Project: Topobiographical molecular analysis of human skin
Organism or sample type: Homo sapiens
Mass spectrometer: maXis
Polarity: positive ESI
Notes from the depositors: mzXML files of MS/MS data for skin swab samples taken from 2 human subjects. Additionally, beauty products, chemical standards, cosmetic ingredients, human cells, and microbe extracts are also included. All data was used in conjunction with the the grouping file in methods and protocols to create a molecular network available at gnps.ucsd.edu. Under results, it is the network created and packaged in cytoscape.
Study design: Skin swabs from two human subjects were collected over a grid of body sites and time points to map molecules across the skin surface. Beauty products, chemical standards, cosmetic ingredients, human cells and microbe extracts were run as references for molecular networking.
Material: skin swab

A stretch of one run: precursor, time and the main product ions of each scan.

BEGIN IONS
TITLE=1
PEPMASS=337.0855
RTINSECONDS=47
127.036 69
137.022 51
137.133 51
170.149 56
177.161 62
205.973 56
217.076 49
235.102 51
240.228 59
257.243 92
273.889 54
275.258 100
297.313 54
301.023 51
313.918 51
321.316 54
END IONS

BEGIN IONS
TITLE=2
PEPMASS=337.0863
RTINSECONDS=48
129.090 96
151.096 87
168.995 83
181.163 79
189.097 79
206.090 92
207.065 92
226.222 92
239.235 92
257.244 79
259.084 79
268.262 92
275.107 83
275.252 87
277.212 96
294.993 100
318.155 92
321.309 100
END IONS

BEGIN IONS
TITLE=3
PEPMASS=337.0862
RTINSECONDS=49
105.032 45
112.118 33
133.082 40
138.036 47
152.066 45
168.980 40
239.238 69
249.962 34
255.064 38
257.254 57
269.951 36
294.027 34
295.061 34
318.929 41
319.065 100
320.080 34
321.305 36
335.238 66
END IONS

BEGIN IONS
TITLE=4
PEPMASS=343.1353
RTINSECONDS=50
105.031 36
106.036 3
123.118 3
157.088 3
163.019 3
163.074 100
164.077 12
182.960 3
209.063 4
211.163 4
215.188 3
223.137 4
240.229 4
286.218 3
299.095 3
326.124 3
332.216 3
341.264 3
END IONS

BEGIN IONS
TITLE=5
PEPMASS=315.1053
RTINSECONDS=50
105.031 26
107.087 5
130.154 5
131.012 5
149.019 5
149.059 100
150.062 14
172.114 5
177.041 5
186.995 5
189.127 6
209.187 5
233.224 5
272.046 6
273.267 6
275.196 6
279.232 8
295.177 5
END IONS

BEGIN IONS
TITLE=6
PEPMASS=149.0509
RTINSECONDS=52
101.054 11
105.031 100
106.035 22
107.044 12
109.011 15
113.960 11
116.072 14
124.013 19
126.049 18
130.086 11
132.002 11
END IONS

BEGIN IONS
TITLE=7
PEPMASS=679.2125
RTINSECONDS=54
106.037 7
140.971 6
190.016 6
209.040 6
261.111 6
271.011 6
316.127 7
335.180 7
337.103 52
338.100 8
365.133 100
366.135 23
367.135 8
369.148 6
407.038 5
466.866 5
505.385 5
672.645 7
END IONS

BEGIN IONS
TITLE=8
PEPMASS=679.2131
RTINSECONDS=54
143.018 4
163.071 5
164.079 4
223.087 4
314.922 4
316.119 4
335.067 4
337.102 79
338.099 14
341.223 4
365.133 100
365.230 4
366.138 34
367.133 5
367.172 4
402.948 5
452.306 4
589.193 4
END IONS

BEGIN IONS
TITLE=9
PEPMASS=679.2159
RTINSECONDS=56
239.093 4
310.009 4
317.960 4
337.103 56
337.185 4
338.054 5
338.106 15
345.163 4
365.133 100
365.193 4
366.138 26
368.135 4
443.277 4
627.446 4
653.209 4
END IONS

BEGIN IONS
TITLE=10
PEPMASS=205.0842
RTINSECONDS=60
114.044 7
116.053 7
117.058 11
128.949 11
133.080 8
144.077 14
146.059 28
147.066 8
151.070 8
151.148 8
160.068 8
163.939 13
172.115 8
181.952 8
188.069 100
189.073 17
190.038 7
203.044 7
END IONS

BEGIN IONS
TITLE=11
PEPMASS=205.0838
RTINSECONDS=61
105.934 8
115.053 11
116.052 9
118.061 16
131.074 8
141.054 8
144.077 11
145.928 13
146.059 14
159.092 20
160.975 8
170.059 8
172.118 8
186.112 8
187.166 9
188.069 100
189.072 11
203.138 13
END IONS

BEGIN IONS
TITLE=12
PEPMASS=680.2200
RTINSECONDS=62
261.081 6
261.106 6
264.928 5
337.104 70
338.103 6
339.105 5
340.111 5
365.131 100
366.134 42
367.146 6
383.144 5
474.192 6
602.881 5
637.331 5
END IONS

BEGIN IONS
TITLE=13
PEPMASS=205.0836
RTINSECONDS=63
111.045 8
116.054 12
117.055 7
118.063 12
132.077 10
143.073 21
145.941 8
146.058 42
149.094 8
159.970 8
163.938 19
172.115 12
180.033 8
181.950 11
187.105 9
188.069 100
189.072 11
205.081 8
END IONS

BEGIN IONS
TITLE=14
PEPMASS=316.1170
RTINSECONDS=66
105.032 29
106.035 6
149.059 100
150.062 26
151.062 5
151.096 5
169.124 7
177.090 11
180.179 6
183.105 6
238.227 6
244.905 6
254.905 6
271.996 7
272.262 6
281.232 6
282.176 7
297.059 6
END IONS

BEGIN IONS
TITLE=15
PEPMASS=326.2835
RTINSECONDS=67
97.098 11
109.098 8
122.070 8
123.118 7
124.124 8
195.042 8
215.199 10
229.179 7
233.191 8
243.224 7
267.270 12
285.276 100
286.279 21
293.206 9
293.237 7
303.288 22
304.296 10
308.240 7
END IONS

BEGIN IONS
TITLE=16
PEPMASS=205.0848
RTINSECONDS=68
115.053 12
117.056 15
118.065 19
119.073 6
123.047 6
132.079 8
134.084 6
135.118 6
142.064 11
143.069 7
144.077 19
146.059 23
147.062 7
161.947 7
186.104 10
188.069 100
189.071 21
203.026 6
END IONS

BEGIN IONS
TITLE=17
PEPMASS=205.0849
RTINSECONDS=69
91.055 7
106.037 7
109.101 7
115.055 7
118.066 17
126.047 8
128.062 10
143.073 13
144.081 12
145.929 7
146.058 61
147.062 13
169.082 7
170.051 7
187.092 11
188.069 100
189.073 13
189.154 7
END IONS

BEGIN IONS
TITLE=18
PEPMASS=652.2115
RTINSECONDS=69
160.992 8
221.079 6
235.083 8
261.104 8
267.029 10
277.212 10
301.141 5
337.104 100
337.232 10
338.103 51
339.112 6
343.150 8
353.936 8
365.138 19
372.843 8
END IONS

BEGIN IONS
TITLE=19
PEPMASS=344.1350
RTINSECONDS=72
105.031 29
106.035 7
119.086 6
128.060 3
151.089 3
163.073 100
164.077 20
165.087 3
173.092 4
239.143 4
242.023 4
253.011 4
254.905 3
259.164 3
285.266 3
294.955 3
326.012 3
331.198 3
END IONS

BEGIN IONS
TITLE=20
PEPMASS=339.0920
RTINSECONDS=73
99.002 6
99.077 5
142.118 6
161.098 5
168.979 5
257.245 7
276.901 5
301.151 5
303.297 5
313.196 7
320.070 5
321.309 8
337.103 100
337.188 4
337.233 6
END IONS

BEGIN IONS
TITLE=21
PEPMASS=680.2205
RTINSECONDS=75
128.981 6
164.074 6
196.916 6
228.034 6
276.223 6
337.103 81
338.104 10
339.096 10
365.135 100
366.135 25
367.140 6
368.144 6
411.071 7
432.006 6
441.195 6
504.817 7
635.545 6
END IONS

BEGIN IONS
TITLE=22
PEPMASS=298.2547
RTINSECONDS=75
91.054 6
98.110 5
125.094 5
131.106 5
151.150 5
173.148 5
176.151 5
184.942 5
229.155 7
241.156 15
249.079 5
257.017 5
257.244 100
258.252 32
259.248 7
275.257 34
276.256 17
283.288 5
END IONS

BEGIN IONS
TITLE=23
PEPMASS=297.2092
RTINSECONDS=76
95.089 8
105.029 7
110.102 8
121.057 7
125.056 8
125.096 7
128.871 8
133.084 7
137.094 9
140.966 7
155.104 7
189.129 7
239.237 12
240.237 13
241.158 15
257.246 100
258.247 25
275.256 40
END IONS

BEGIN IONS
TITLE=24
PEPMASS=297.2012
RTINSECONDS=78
91.054 9
95.084 18
97.100 9
103.076 21
117.089 15
121.029 8
121.062 8
129.067 9
135.116 8
143.108 8
167.073 9
213.165 8
219.193 9
222.232 10
247.175 10
257.245 100
258.252 21
275.256 41
END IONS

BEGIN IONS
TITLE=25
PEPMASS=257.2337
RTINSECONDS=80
97.061 23
103.073 40
109.099 43
117.090 30
137.131 20
159.139 17
163.074 100
163.144 21
164.077 24
168.151 19
173.153 42
181.155 18
183.978 19
193.090 17
195.907 23
202.191 17
219.207 25
223.131 17
END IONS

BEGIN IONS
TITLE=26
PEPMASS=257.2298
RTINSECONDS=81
95.083 44
101.061 42
103.074 89
105.035 28
109.103 28
117.090 43
118.098 28
125.094 35
135.113 30
136.115 39
139.111 58
145.119 50
153.127 30
163.073 100
167.142 35
195.174 34
213.027 31
219.211 54
END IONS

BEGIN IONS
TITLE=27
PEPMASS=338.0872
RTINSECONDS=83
95.081 49
111.118 47
123.116 47
170.150 51
191.109 47
203.147 49
209.115 49
226.997 49
239.241 100
245.101 49
250.947 51
257.245 54
261.056 49
263.235 49
273.135 49
275.265 54
283.299 49
321.317 81
END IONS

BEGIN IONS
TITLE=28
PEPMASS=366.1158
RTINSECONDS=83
97.098 62
116.054 51
153.092 100
168.974 69
223.134 74
243.094 64
267.266 44
283.149 80
285.280 56
295.191 62
304.274 49
319.146 51
344.175 49
347.106 51
END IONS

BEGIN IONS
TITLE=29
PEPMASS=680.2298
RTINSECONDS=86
169.042 7
277.971 7
331.213 5
335.194 5
337.103 55
337.165 4
338.107 12
339.111 5
345.168 5
359.242 6
365.134 100
366.141 21
368.144 5
392.219 5
421.881 5
447.440 5
595.445 6
END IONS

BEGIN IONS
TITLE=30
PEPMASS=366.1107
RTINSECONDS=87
145.068 78
169.057 70
195.093 85
196.935 74
205.058 78
211.040 70
253.017 78
267.283 100
287.201 70
292.033 85
299.198 89
304.854 81
319.043 100
326.156 70
327.026 78
363.190 89
363.991 89
364.233 70
END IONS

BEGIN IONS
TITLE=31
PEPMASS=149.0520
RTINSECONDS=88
105.032 100
107.015 18
108.038 20
116.052 13
121.025 17
123.076 20
126.036 15
127.051 17
129.022 19
132.004 32
147.044 19
END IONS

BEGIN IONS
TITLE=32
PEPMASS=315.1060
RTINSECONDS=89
97.014 5
105.032 29
106.035 7
137.094 3
149.059 100
150.021 4
150.065 13
163.073 4
164.148 4
172.108 3
177.088 3
189.067 3
205.186 3
234.200 5
273.037 6
291.048 4
294.918 4
296.087 4
END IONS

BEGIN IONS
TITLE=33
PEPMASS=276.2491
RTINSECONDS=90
103.070 10
132.082 8
149.023 14
151.106 8
155.111 8
163.073 8
178.152 7
187.163 8
201.185 8
205.198 8
206.102 8
212.133 8
219.205 8
221.184 9
233.091 7
236.194 7
257.244 100
258.251 14
END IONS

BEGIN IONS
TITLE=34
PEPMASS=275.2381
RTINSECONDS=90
103.073 8
109.101 8
111.118 8
122.105 9
125.095 7
131.099 6
135.115 6
145.118 7
159.134 9
160.141 8
163.146 7
219.016 7
255.213 7
256.909 7
257.245 100
258.249 18
259.145 8
259.263 8
END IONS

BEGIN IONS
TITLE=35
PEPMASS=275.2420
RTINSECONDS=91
89.056 6
121.027 6
141.094 7
162.996 6
177.182 7
183.097 6
187.174 8
188.182 6
191.166 6
195.178 6
205.179 7
215.056 6
230.126 6
247.082 6
255.229 6
257.246 100
258.248 28
259.247 6
END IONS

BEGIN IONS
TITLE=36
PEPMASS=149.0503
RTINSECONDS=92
105.033 100
106.036 17
108.011 10
113.962 14
116.051 9
121.025 14
124.965 11
128.948 10
132.002 9
138.040 10
END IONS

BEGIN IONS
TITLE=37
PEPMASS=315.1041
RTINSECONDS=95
105.032 20
105.077 4
106.033 4
129.049 3
135.115 3
148.823 5
149.057 100
150.061 18
155.101 4
177.084 3
200.002 3
225.057 4
239.087 4
253.099 3
271.259 3
275.249 3
279.238 5
313.067 4
END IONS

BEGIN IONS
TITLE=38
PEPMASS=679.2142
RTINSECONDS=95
163.069 4
164.077 5
246.866 5
333.159 5
335.209 6
337.104 67
338.105 14
361.192 5
365.135 100
366.140 22
367.141 5
386.960 5
392.088 5
399.238 5
405.964 6
418.038 5
558.092 5
637.622 5
END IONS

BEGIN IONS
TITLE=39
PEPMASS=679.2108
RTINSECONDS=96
143.952 6
257.088 7
295.092 6
310.910 6
317.199 6
337.103 83
338.111 9
339.113 9
365.133 100
366.136 19
367.134 4
393.227 6
565.037 7
613.453 5
END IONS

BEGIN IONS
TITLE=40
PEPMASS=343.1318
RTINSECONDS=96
105.033 45
105.066 5
106.034 7
117.070 7
152.952 8
163.073 100
164.076 17
165.079 9
173.085 6
214.162 6
223.131 8
235.990 5
237.075 5
293.057 5
301.144 5
309.034 5
326.007 7
341.091 5
END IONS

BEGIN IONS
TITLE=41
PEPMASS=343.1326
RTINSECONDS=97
105.032 22
106.029 3
133.082 3
139.075 3
145.063 3
163.074 100
164.079 12
165.077 3
167.106 4
170.025 3
171.111 3
172.996 3
277.109 3
283.109 3
297.100 3
301.145 4
305.128 3
341.172 3
END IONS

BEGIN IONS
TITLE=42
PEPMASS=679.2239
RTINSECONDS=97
201.160 4
209.020 4
325.019 4
337.105 39
338.106 17
344.157 5
364.947 6
365.132 100
366.138 18
367.135 4
423.237 5
443.278 5
464.142 4
590.284 5
635.150 5
654.460 5
END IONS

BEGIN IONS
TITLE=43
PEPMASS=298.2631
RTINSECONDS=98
103.075 5
109.101 13
117.090 8
121.101 10
135.113 6
145.121 7
165.166 6
167.134 7
173.090 11
229.153 5
237.121 6
237.220 6
239.234 17
242.170 5
257.247 100
258.249 30
275.256 35
276.260 8
END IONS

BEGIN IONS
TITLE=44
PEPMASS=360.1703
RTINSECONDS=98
105.032 27
106.034 4
116.050 4
163.074 100
164.077 16
165.077 4
265.148 2
293.046 2
END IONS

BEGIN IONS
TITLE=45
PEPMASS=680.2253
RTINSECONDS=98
208.900 6
262.107 5
337.103 54
337.155 5
339.116 6
365.134 100
365.233 4
366.136 31
367.137 6
428.201 5
443.060 5
615.487 5
637.928 5
END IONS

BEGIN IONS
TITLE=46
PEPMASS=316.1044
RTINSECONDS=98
101.072 6
105.033 34
106.033 5
124.042 5
149.059 100
150.060 15
151.064 4
157.118 5
177.093 6
178.040 5
187.106 5
215.135 5
237.084 5
250.934 5
257.113 5
258.252 5
279.224 5
END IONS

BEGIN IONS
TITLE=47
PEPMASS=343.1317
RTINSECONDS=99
105.032 37
106.037 5
107.032 3
113.097 3
163.074 100
164.077 12
169.145 3
208.133 3
210.062 4
211.147 3
213.128 3
216.107 3
223.134 3
275.140 4
304.864 3
308.080 3
313.097 4
335.208 3
END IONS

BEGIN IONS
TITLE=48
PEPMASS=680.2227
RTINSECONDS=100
261.108 5
328.883 5
337.102 42
338.101 10
339.118 7
341.227 5
355.220 5
365.134 100
366.138 22
367.144 11
368.146 5
374.030 5
378.140 5
400.299 6
425.137 5
467.252 5
526.610 6
607.395 6
END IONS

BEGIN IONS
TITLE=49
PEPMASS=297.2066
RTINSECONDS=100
93.066 9
103.074 13
119.082 10
121.099 9
139.110 9
163.146 9
177.158 16
191.158 9
191.177 8
207.182 9
211.069 9
239.232 29
241.163 11
242.158 10
257.248 100
258.247 27
275.256 51
276.261 17
END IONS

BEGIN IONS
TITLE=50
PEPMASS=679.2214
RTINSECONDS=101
106.033 7
149.058 6
163.069 15
267.939 8
314.930 9
337.103 58
338.105 28
339.123 7
365.132 100
365.760 6
366.137 31
367.126 4
370.938 6
383.109 6
END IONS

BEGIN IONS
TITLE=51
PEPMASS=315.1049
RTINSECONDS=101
105.033 18
106.037 3
119.086 3
133.095 3
148.057 4
149.058 100
150.062 23
177.088 5
187.161 3
215.019 3
226.033 3
233.231 3
259.023 4
274.076 3
278.050 3
295.194 4
300.299 3
313.166 6
END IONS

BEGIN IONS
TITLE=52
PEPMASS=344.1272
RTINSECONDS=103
91.054 6
105.032 47
106.035 11
117.066 7
121.060 7
145.061 6
158.069 6
163.074 100
163.125 7
164.077 20
180.006 6
185.077 9
217.079 5
218.061 6
242.939 7
263.083 5
311.222 6
317.121 6
END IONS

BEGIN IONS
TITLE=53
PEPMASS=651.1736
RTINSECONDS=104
105.036 6
234.078 6
253.083 5
287.154 8
296.912 6
335.180 6
337.102 100
338.109 29
339.110 16
343.136 6
365.117 6
389.275 5
399.099 5
420.110 5
518.701 5
520.074 5
END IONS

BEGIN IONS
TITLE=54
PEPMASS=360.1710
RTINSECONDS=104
104.871 4
105.032 32
106.034 14
110.969 3
116.050 6
130.999 3
162.966 3
163.073 100
164.076 13
165.082 6
197.036 4
233.121 3
298.926 4
301.139 3
331.206 4
341.205 4
343.232 4
358.249 4
END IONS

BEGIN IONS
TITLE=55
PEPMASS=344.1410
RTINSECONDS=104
105.032 15
123.117 5
133.101 4
147.081 5
162.975 4
163.074 100
163.149 4
164.077 12
173.094 4
181.048 4
182.154 4
191.098 7
191.197 5
197.094 4
215.062 4
230.871 5
326.035 4
327.004 4
END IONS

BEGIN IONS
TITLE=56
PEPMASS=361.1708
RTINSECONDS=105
105.032 28
106.037 3
116.051 5
118.045 3
137.126 3
155.039 3
163.074 100
164.076 13
191.015 3
199.039 3
207.128 3
212.064 3
321.102 3
322.058 3
322.279 4
326.203 3
331.206 4
342.238 3
END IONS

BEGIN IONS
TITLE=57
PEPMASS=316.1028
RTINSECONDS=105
105.032 48
106.036 7
121.103 8
133.082 6
145.058 6
149.057 100
150.062 27
152.027 8
173.125 7
177.084 12
209.130 6
223.050 6
247.247 8
249.086 7
257.129 6
265.096 7
295.092 6
301.133 8
END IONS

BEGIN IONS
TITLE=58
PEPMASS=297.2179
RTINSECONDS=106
95.083 8
97.099 16
117.090 14
123.117 8
130.095 10
149.022 10
165.164 9
177.088 9
239.234 13
240.231 13
257.246 100
258.249 12
263.122 9
275.255 54
278.180 9
289.267 9
290.889 9
297.219 34
END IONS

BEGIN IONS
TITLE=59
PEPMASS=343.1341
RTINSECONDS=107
105.032 29
106.036 4
133.087 4
143.070 3
157.076 4
163.074 100
164.078 14
181.045 4
242.986 4
257.247 6
270.023 4
291.198 3
296.046 4
299.081 3
301.147 6
320.150 3
340.367 3
END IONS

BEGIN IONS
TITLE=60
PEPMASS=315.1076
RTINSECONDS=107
105.033 36
106.037 7
124.117 8
149.059 100
150.063 12
197.075 7
197.150 6
211.060 6
219.137 5
229.026 6
229.074 6
277.020 6
282.176 5
295.987 6
296.966 7
299.256 7
303.183 5
END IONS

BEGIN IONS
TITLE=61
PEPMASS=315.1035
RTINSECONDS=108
91.050 3
95.085 4
105.033 22
123.116 3
139.979 4
149.058 100
150.060 12
158.099 3
167.140 4
178.994 4
191.048 4
202.153 4
214.026 4
225.994 3
231.095 3
241.016 4
257.072 3
299.167 4
END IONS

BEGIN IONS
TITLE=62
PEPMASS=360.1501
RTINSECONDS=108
105.032 22
106.036 9
107.040 3
118.941 3
141.070 2
158.958 3
162.824 3
163.073 100
164.076 18
165.077 3
245.051 2
287.040 2
295.037 2
323.218 3
331.215 2
332.205 3
335.194 3
339.163 3
END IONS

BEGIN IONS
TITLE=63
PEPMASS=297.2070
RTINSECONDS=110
109.099 16
120.079 7
138.062 7
147.077 7
149.130 7
151.144 10
177.127 12
183.095 8
199.106 7
222.225 8
239.233 29
241.158 26
257.246 100
257.946 7
258.250 14
275.257 38
276.258 7
277.033 7
END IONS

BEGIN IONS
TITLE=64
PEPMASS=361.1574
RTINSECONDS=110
105.032 50
106.033 4
112.076 3
116.051 4
149.024 4
160.990 3
163.074 100
164.076 17
165.082 3
173.834 4
181.044 4
215.097 4
251.240 3
278.090 4
293.073 5
302.059 4
313.200 6
342.223 5
END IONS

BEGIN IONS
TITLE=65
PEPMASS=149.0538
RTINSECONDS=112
97.952 16
105.033 100
106.034 12
121.866 19
128.984 17
END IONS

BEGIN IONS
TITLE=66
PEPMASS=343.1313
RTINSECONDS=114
105.032 29
106.035 5
128.055 6
156.073 6
163.074 100
164.075 15
165.079 7
175.058 5
178.006 5
192.979 5
194.979 6
243.172 5
267.286 5
287.060 5
316.173 4
326.019 9
326.900 5
341.256 6
END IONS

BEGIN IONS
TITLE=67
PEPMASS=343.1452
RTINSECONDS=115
92.011 5
105.033 29
106.035 9
135.983 5
139.035 6
151.145 5
163.073 100
164.078 14
176.104 5
180.025 5
182.001 6
200.886 5
243.935 6
273.017 5
291.086 5
309.208 6
319.025 5
331.209 5
END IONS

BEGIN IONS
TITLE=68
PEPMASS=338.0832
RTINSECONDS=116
107.083 100
111.083 83
135.113 92
147.975 83
149.131 79
156.138 100
171.137 92
181.080 83
182.077 83
184.167 83
205.198 100
241.254 88
244.955 100
256.912 100
276.273 96
321.074 100
321.302 96
336.200 83
END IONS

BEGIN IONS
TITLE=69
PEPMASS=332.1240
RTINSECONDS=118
94.039 4
97.069 3
105.033 22
106.034 5
107.040 3
149.058 100
150.060 10
151.067 3
151.094 3
167.069 3
229.026 3
230.901 3
237.047 3
256.871 3
268.913 3
294.996 3
295.266 3
317.153 3
END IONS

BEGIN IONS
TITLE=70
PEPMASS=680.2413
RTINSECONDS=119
110.069 4
165.031 4
215.018 4
299.067 4
327.011 3
337.102 45
338.104 10
353.159 4
358.010 4
365.073 4
365.134 100
366.139 21
367.142 8
367.191 5
524.149 5
614.230 4
631.857 4
663.985 4
END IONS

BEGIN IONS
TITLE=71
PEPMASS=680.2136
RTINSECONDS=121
105.036 5
186.069 4
241.096 4
275.982 4
299.019 4
331.213 4
337.103 66
338.104 5
339.105 4
339.247 4
365.133 100
366.138 30
368.155 4
427.132 5
449.217 4
483.691 4
508.070 4
621.232 4
END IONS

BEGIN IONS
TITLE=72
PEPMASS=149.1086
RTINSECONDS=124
105.032 100
106.035 20
111.015 25
115.029 27
116.048 28
117.087 19
121.967 22
130.047 23
131.108 26
132.000 58
137.043 21
139.035 26
END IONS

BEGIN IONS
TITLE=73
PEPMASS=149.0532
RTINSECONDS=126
105.032 100
105.075 10
106.037 20
107.022 12
111.964 13
113.962 17
116.051 7
117.036 11
122.015 11
122.031 9
123.984 11
130.009 12
131.031 10
131.970 11
132.002 15
135.113 13
137.057 14
147.084 10
END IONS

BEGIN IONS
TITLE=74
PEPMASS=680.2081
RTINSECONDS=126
105.032 4
296.134 4
331.036 5
337.103 57
337.150 5
337.250 4
338.106 13
339.114 4
362.085 5
365.133 100
365.213 4
365.882 4
366.135 25
367.142 7
396.019 4
405.976 4
454.266 4
572.295 4
END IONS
